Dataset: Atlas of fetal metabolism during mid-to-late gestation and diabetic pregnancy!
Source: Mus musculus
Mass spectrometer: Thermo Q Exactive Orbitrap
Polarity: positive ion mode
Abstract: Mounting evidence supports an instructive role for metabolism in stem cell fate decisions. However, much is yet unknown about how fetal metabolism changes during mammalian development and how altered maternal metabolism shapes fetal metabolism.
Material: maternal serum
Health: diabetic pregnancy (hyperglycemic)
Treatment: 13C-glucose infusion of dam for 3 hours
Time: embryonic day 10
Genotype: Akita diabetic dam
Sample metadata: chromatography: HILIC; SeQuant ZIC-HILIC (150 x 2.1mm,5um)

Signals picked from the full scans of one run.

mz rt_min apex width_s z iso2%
115.123 4.53 2.3e4 42 - -
302.206 4.53 2.1e4 32 - -
76.076 4.58 3.2e5 29 - -
132.097 4.58 2.1e5 38 - -
455.187 4.58 1.6e5 16 1 -
231.073 4.58 1.6e5 23 - -
204.162 4.58 1.5e5 16 - -
144.121 4.58 1.2e5 29 - -
132.122 4.58 1.1e5 19 - -
341.155 4.58 7.1e4 32 - -
145.049 4.58 6.9e4 32 - -
204.101 4.58 6.6e4 29 - -
267.133 4.58 6.5e4 32 - -
439.184 4.58 6.4e4 19 - -
192.065 4.58 5.8e4 19 - -
420.178 4.58 4.3e4 19 - -
144.125 4.58 3.7e4 13 - -
399.017 4.58 3.0e4 29 - -
161.092 4.58 2.6e4 29 - -
479.189 4.58 2.2e4 19 - -
133.079 4.58 2.0e4 13 - -
86.105 4.58 1.7e4 22 - -
154.083 4.58 1.6e4 26 - -
132.085 4.63 3.5e5 41 1 -
121.036 4.63 1.9e5 19 - -
205.120 4.63 1.5e5 29 - -
261.120 4.63 6.4e4 51 - -
250.079 4.63 5.6e4 22 - -
121.090 4.63 4.6e4 13 - -
239.105 4.63 4.4e4 23 - -
219.097 4.63 3.3e4 38 - -
233.042 4.63 3.3e4 23 - -
120.077 4.63 3.1e4 13 - -
321.041 4.63 2.9e4 22 - -
162.013 4.63 2.5e4 13 - -
277.094 4.63 1.8e4 26 - -
122.069 4.68 2.4e5 29 - -
102.066 4.68 1.7e5 32 - -
85.028 4.68 1.2e5 19 - -
204.081 4.68 1.1e5 22 - -
